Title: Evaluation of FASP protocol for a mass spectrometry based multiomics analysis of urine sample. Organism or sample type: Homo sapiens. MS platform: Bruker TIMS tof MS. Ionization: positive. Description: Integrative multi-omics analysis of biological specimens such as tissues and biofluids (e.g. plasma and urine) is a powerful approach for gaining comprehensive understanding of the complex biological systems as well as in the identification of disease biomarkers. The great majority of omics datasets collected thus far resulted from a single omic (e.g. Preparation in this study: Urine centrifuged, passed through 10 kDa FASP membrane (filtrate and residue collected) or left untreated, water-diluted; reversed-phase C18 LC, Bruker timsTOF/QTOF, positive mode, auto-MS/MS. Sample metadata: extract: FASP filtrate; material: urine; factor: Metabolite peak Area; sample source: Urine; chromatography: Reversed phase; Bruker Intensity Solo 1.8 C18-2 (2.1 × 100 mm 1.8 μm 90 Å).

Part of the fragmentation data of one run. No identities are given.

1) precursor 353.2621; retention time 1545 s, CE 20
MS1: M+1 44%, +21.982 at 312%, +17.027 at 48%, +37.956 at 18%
43.9503 (191)
56.0651 (191)
61.0385 (999)
61.8959 (191)
149.9729 (298)
188.0668 (850)
213.1606 (744)
219.9659 (701)
249.2690 (191)
258.8966 (829)
261.8626 (276)
267.1475 (191)
290.3126 (191)
353.2596 (850)

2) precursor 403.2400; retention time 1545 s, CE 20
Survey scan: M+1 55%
91.9559 (34)
140.9031 (129)
174.8822 (34)
193.0917 (34)
209.1960 (34)
229.0697 (34)
275.3269 (34)
279.2103 (103)
294.7211 (34)
323.1626 (34)
329.1289 (34)
333.1559 (34)
336.3623 (34)
345.2400 (133)
387.1477 (34)
391.4085 (34)
393.8315 (34)
398.8127 (34)
403.2384 (999)

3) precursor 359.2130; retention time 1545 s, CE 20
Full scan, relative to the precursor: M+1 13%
70.9734 (134)
101.0539 (134)
114.9300 (134)
124.1214 (134)
128.1317 (134)
144.0738 (134)
188.9081 (313)
190.9888 (179)
200.0688 (626)
215.1091 (134)
234.8000 (134)
256.7539 (134)
266.9266 (134)
278.7225 (134)
285.2626 (134)
286.9022 (567)
315.6738 (134)
326.0623 (134)
327.7674 (134)
359.2128 (999)

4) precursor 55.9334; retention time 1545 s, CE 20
50.1414 (75)
55.9341 (999)

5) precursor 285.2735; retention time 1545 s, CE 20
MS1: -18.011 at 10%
67.0527 (999)
89.9981 (134)
137.8896 (134)
170.9019 (134)
184.9690 (656)
186.0289 (134)
242.1149 (134)
275.0975 (134)

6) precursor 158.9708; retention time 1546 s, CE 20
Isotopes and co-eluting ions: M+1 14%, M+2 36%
61.8934 (999)
109.1378 (999)
120.9481 (999)
150.1393 (999)
153.1626 (999)

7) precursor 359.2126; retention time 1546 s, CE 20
57.0328 (999)
66.0820 (147)
178.8893 (475)
181.9184 (672)
201.0387 (147)
228.8602 (672)
269.9498 (147)
282.7675 (147)
285.0291 (147)
359.2129 (524)

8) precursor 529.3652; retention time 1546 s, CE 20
71.0861 (999)
77.0045 (195)
87.9111 (195)
89.0787 (912)
125.9916 (195)
142.0810 (195)
159.1448 (195)
175.9981 (195)
192.0361 (195)
203.7577 (195)
253.8489 (782)
273.9673 (195)
298.8856 (195)
338.8083 (195)
343.8369 (565)
355.7186 (195)
355.9380 (195)
362.7069 (195)
364.1691 (195)
393.1019 (282)
404.2322 (803)
414.7634 (195)

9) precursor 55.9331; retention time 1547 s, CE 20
54.6688 (176)
55.9347 (999)

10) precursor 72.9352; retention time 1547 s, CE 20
43.8837 (230)
54.3079 (230)
54.3207 (230)
55.9331 (999)
61.0947 (230)
72.9360 (999)

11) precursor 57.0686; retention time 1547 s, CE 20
48.9180 (999)

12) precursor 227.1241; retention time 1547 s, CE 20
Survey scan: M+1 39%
41.0390 (765)
43.0405 (407)
51.0217 (999)
56.9652 (493)
68.0708 (111)
120.8686 (111)
159.1091 (111)

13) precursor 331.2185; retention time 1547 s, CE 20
47.0369 (145)
54.4795 (145)
55.0539 (967)
55.9343 (999)
57.0330 (693)
57.0689 (886)
71.0847 (838)
102.9453 (774)
103.0548 (774)
113.9730 (822)
150.9263 (693)
177.9952 (403)
183.8744 (838)
184.9561 (596)
208.9485 (516)
219.9284 (370)
224.8341 (516)
241.4305 (242)
250.9742 (483)
252.0829 (693)
266.8951 (467)
331.2201 (983)

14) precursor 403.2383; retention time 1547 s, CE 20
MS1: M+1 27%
80.9854 (89)
183.8274 (89)
193.0830 (89)
214.0983 (89)
219.9329 (89)
261.3300 (89)
302.9319 (287)
302.9695 (287)
307.3379 (475)
368.0908 (89)
403.2424 (999)

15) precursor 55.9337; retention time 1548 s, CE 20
41.7061 (281)
55.9320 (999)

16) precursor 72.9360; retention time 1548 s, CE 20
55.8042 (155)
55.9327 (999)
58.5457 (155)
66.5787 (155)

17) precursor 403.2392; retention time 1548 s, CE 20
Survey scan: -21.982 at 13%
91.9288 (122)
115.0952 (122)
177.8755 (122)
178.9966 (122)
184.9885 (122)
185.1253 (122)
225.0341 (122)
273.0081 (122)
275.9950 (122)
308.8748 (432)
403.2375 (999)

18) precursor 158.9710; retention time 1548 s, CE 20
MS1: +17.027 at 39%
44.0067 (506)
47.0434 (123)
56.9408 (999)
65.0106 (123)
119.1125 (123)
140.9442 (123)

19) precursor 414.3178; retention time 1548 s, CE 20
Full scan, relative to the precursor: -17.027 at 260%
41.0378 (938)
41.0460 (184)
45.0397 (999)
130.0710 (652)
155.0943 (184)
188.9903 (184)
198.8917 (204)
207.0235 (938)
209.1124 (816)
234.8843 (184)
260.0232 (184)
263.7672 (184)
271.1489 (571)
281.8181 (367)
291.2269 (836)
293.8904 (530)
298.2556 (184)
335.8235 (184)
340.3897 (184)
356.1901 (673)
367.1807 (184)

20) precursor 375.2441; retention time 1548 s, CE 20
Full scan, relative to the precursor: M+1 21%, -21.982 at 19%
40.0183 (23)
41.0691 (23)
48.9620 (23)
60.9327 (23)
77.9702 (23)
91.8806 (23)
109.8746 (23)
129.1014 (23)
151.0033 (23)
183.1078 (23)
217.1818 (23)
284.2578 (84)
291.8410 (23)
314.8532 (117)
375.2439 (999)

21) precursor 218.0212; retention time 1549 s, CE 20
56.9420 (914)
59.0481 (576)
67.1339 (152)
69.0586 (152)
87.1406 (152)
102.9432 (542)
103.0549 (762)
115.9837 (423)
122.7385 (152)
126.1610 (152)
127.6341 (152)
133.9466 (745)
136.0318 (152)
136.9518 (745)
158.9727 (999)
167.7605 (152)
185.6046 (152)
202.5525 (152)
210.6534 (152)

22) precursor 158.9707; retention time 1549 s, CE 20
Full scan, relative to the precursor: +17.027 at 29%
55.9336 (340)
56.9408 (999)
69.9853 (425)
90.0025 (96)

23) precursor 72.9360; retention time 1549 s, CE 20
45.5388 (170)
47.6338 (170)
48.0426 (170)
49.6352 (170)
55.0539 (999)
56.9336 (622)
61.1488 (170)
61.6599 (170)
63.1911 (170)

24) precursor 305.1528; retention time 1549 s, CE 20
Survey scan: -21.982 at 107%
52.9098 (58)
132.9023 (396)
157.1308 (58)
158.8753 (58)
161.0914 (221)
169.1004 (357)
179.0681 (58)
185.8799 (110)
200.9139 (58)
210.1245 (58)
245.2776 (58)
246.0385 (305)
253.9761 (58)
276.7475 (58)
305.1540 (999)

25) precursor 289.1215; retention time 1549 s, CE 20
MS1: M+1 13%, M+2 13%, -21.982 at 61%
46.9550 (272)
86.9616 (636)
108.1418 (272)
114.9806 (363)
122.0568 (272)
129.9780 (272)
150.9143 (999)
184.7833 (272)
188.1270 (272)
221.2027 (272)

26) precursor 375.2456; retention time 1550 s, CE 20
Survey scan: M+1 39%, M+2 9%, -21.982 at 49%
68.9802 (97)
85.0116 (19)
126.1610 (19)
199.0023 (90)
217.9937 (82)
223.2013 (97)
237.9173 (53)
245.2554 (19)
279.9571 (19)
293.9283 (19)
305.3492 (19)
313.8748 (74)
315.2417 (99)
319.1320 (19)
320.7935 (19)
339.9897 (19)
359.1715 (19)
375.2472 (999)

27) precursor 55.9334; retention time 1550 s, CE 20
55.9330 (999)

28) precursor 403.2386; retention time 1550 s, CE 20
53.0033 (473)
57.0011 (60)
80.0518 (60)
154.9867 (306)
261.8384 (60)
306.8947 (60)
330.3876 (60)
332.0376 (200)
341.9462 (260)
354.8091 (60)
360.9669 (60)
403.2383 (999)

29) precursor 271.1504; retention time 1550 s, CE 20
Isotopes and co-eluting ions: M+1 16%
43.9886 (443)
64.9017 (68)
79.0467 (68)
89.0019 (68)
101.0665 (68)
120.9496 (406)
122.0256 (68)
174.0059 (481)
183.1142 (68)
231.8757 (68)
242.2440 (270)
254.2440 (999)
260.0384 (68)

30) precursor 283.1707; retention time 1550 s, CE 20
41.0377 (290)
43.0177 (201)
45.0330 (999)
46.0366 (161)
53.3612 (40)
55.0531 (518)
55.1029 (98)
55.1346 (40)
57.0700 (196)
57.2767 (40)
69.0323 (268)
69.6620 (40)
99.8975 (40)
133.1003 (290)
153.9689 (40)
167.8704 (40)
180.8392 (40)
214.3605 (40)
244.9483 (192)
247.2389 (174)
254.6980 (40)

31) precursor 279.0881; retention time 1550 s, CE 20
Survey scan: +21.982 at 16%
56.9395 (115)
90.9459 (243)
114.9556 (314)
115.9852 (371)
127.1090 (58)
130.9743 (211)
135.9437 (929)
158.9741 (199)
160.0383 (58)
160.9866 (416)
176.9831 (320)
194.1984 (58)
201.0446 (397)
202.0454 (218)
202.9958 (128)
204.9242 (237)
268.1889 (58)
279.0887 (999)

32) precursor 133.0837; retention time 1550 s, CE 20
49.6684 (219)
51.1481 (219)
58.8865 (219)
72.9360 (999)
88.4690 (219)
98.2455 (219)
102.9077 (219)
119.0336 (219)

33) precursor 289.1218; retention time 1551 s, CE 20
68.8784 (191)
108.9195 (191)
108.9980 (680)
138.0668 (191)
152.9254 (191)
253.7807 (191)
259.0458 (191)
263.0326 (191)
267.8415 (213)
289.1197 (999)

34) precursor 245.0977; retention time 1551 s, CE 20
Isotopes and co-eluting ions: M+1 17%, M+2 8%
41.0368 (999)
76.0119 (170)
87.8639 (170)
112.0368 (170)
139.9532 (170)
157.9636 (320)

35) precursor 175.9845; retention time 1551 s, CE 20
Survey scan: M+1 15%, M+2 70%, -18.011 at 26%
42.4279 (999)
43.4723 (999)
48.9268 (999)
77.6887 (999)
105.5424 (999)

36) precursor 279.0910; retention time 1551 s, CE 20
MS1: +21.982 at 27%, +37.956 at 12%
40.9604 (420)
42.0409 (365)
45.0323 (420)
56.9412 (999)
56.9797 (71)
61.0382 (349)
72.9357 (380)
74.9508 (309)
114.9824 (293)
117.9319 (349)
118.9414 (254)
121.0998 (357)
133.9480 (452)
135.9442 (555)
153.9532 (516)
159.0040 (278)
159.9567 (357)
160.9637 (222)
172.0137 (262)
176.9813 (491)
182.8956 (143)
279.0897 (309)

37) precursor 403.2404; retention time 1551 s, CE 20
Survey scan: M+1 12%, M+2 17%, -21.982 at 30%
43.0536 (742)
100.9212 (122)
190.0549 (122)
200.1127 (122)
202.9671 (621)
259.1166 (122)
283.7568 (122)
358.7843 (135)
377.3148 (122)
390.4793 (122)
392.7654 (122)
403.2378 (999)

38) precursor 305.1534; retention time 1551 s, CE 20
43.0299 (65)
57.9256 (65)
66.0156 (65)
122.0690 (65)
124.9297 (259)
141.9742 (65)
146.9785 (65)
150.8219 (65)
153.9728 (65)
160.9622 (65)
218.9038 (65)
222.1153 (65)
223.7533 (65)
227.8839 (273)
227.9045 (108)
230.1939 (65)
234.8289 (65)
247.1297 (65)
277.7786 (65)
305.1545 (999)

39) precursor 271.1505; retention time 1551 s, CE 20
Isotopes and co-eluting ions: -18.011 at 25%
45.0325 (874)
201.9194 (916)
202.0517 (187)
230.9319 (999)
251.2781 (187)
254.2414 (853)

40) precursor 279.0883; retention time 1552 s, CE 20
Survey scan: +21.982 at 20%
55.9341 (500)
56.9414 (999)
56.9630 (250)
100.9674 (344)
112.9655 (465)
116.9712 (310)
136.9495 (413)
144.9544 (301)
147.9534 (241)
148.9899 (422)
149.0201 (250)
158.9694 (646)
160.9606 (362)
173.0477 (465)
176.9814 (491)
201.0428 (207)
204.8519 (431)
218.0230 (224)
219.0198 (241)
236.0328 (276)
260.9571 (224)
279.0893 (207)

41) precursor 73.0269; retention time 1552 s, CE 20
40.8077 (117)
55.9337 (999)
57.9340 (947)
64.3457 (117)
68.0578 (117)

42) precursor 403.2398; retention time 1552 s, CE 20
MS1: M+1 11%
56.0334 (150)
73.9460 (150)
178.0600 (150)
259.0255 (150)
268.7116 (150)
311.1440 (216)
311.2016 (433)
314.0061 (150)
345.2403 (516)
346.1409 (150)
403.2363 (999)

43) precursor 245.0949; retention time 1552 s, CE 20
51.4204 (999)
54.5689 (999)
79.5744 (999)
87.4989 (999)
98.3296 (999)
113.1843 (999)
137.6571 (999)
163.1029 (999)
170.0872 (999)
175.2982 (999)
223.4525 (999)

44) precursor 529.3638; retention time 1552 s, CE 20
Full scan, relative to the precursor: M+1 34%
45.0313 (720)
85.1004 (688)
205.1058 (508)
251.7367 (147)
263.1346 (147)
269.0493 (147)
291.1702 (147)
315.1746 (704)
342.3354 (147)
363.2159 (147)
374.1890 (147)
378.4147 (147)
402.0585 (147)
427.9781 (147)
447.4367 (999)
472.2133 (147)
492.2375 (147)

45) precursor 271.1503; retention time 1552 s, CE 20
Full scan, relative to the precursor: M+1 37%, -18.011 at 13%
44.9310 (147)
47.0361 (770)
57.0711 (426)
103.8506 (147)
130.9763 (475)
131.1309 (147)
132.8998 (295)
166.9269 (147)
169.0746 (786)
178.9695 (786)
246.2360 (147)
251.1044 (606)
254.2467 (999)

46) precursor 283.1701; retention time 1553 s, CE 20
43.7172 (35)
45.0333 (999)
57.0691 (179)
64.4441 (35)
69.0688 (175)
77.7899 (35)
81.1071 (35)
90.0935 (35)
93.0683 (152)
118.5847 (35)
141.3550 (35)
141.9199 (35)
150.4746 (35)
169.8516 (35)
177.3769 (35)
192.9761 (202)
207.2682 (35)
224.7230 (35)
240.9645 (194)
264.6665 (35)
274.8629 (35)

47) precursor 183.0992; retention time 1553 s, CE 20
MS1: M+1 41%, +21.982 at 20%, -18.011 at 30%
41.0380 (999)
43.9076 (164)
114.9566 (599)
126.0869 (164)

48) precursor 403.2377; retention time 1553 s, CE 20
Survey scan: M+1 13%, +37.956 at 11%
45.0428 (132)
83.0893 (852)
134.9396 (132)
193.9199 (779)
218.1650 (132)
270.2132 (132)
293.1237 (999)
319.8625 (132)
349.9145 (132)
350.1968 (132)
366.8669 (441)
371.3789 (132)
372.6643 (132)
395.6989 (132)
403.2419 (955)

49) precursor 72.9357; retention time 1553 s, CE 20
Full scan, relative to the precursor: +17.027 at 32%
46.1871 (999)
59.8675 (999)

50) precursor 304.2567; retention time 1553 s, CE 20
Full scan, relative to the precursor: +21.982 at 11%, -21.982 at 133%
61.0388 (999)
77.0045 (173)
99.9352 (173)
113.9364 (634)
154.8795 (711)
169.9009 (403)
202.9102 (519)
209.8330 (173)
215.9789 (596)
244.1539 (173)

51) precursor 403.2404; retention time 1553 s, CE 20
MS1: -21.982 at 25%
60.0891 (107)
102.9462 (428)
107.8902 (107)
167.9189 (476)
280.9875 (143)
283.9263 (107)
403.2429 (999)

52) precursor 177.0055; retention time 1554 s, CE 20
49.4107 (184)
58.8865 (184)
65.0384 (999)
65.1323 (184)
74.0907 (184)
76.5088 (184)
87.1024 (184)
123.9639 (184)

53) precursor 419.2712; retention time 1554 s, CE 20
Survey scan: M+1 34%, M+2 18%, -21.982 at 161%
104.8847 (77)
108.8867 (77)
108.9802 (77)
136.0648 (77)
168.8616 (103)
169.8765 (250)
181.0929 (77)
197.0077 (77)
198.1255 (77)
199.1756 (77)
267.2297 (77)
306.2617 (77)
318.0295 (77)
359.2126 (250)
363.3658 (77)
384.2832 (77)
413.1006 (77)
419.2672 (999)

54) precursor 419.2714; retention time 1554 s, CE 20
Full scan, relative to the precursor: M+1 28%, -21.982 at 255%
45.0313 (999)
124.9318 (117)
145.1284 (117)
154.1718 (117)
172.9277 (117)
213.8661 (117)
283.8289 (545)
287.0467 (441)
389.7529 (117)
419.2667 (623)

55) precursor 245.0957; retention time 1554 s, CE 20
43.0534 (999)
58.0646 (608)
136.9238 (666)
165.8726 (130)

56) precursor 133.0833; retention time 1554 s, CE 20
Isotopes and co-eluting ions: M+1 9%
42.9413 (899)
44.5473 (899)
70.9575 (999)
72.6194 (999)
83.7066 (899)
95.2372 (899)
114.2537 (899)

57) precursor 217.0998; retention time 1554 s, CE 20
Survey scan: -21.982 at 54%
43.0167 (893)
102.9508 (191)
128.1638 (191)
144.1455 (191)
158.0581 (191)
158.9629 (999)
159.9725 (723)

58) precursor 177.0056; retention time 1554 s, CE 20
41.7853 (187)
55.9335 (958)
60.2061 (187)
65.0438 (999)
71.0369 (187)
91.5224 (187)
92.3543 (187)

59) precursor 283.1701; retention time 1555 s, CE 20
44.1255 (33)
45.0334 (999)
46.7614 (33)
50.0502 (33)
50.9168 (33)
53.0951 (33)
53.2762 (33)
53.6647 (33)
56.9655 (33)
62.3443 (33)
67.3014 (33)
80.0561 (196)
114.2940 (33)
137.1297 (134)
141.2803 (33)
160.0224 (33)
177.3979 (33)
194.0451 (33)

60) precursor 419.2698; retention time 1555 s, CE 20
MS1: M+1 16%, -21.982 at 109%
57.0141 (47)
64.9637 (47)
159.8713 (47)
162.0648 (47)
217.7728 (47)
322.3550 (47)
364.8413 (47)
400.8430 (47)
419.2702 (999)
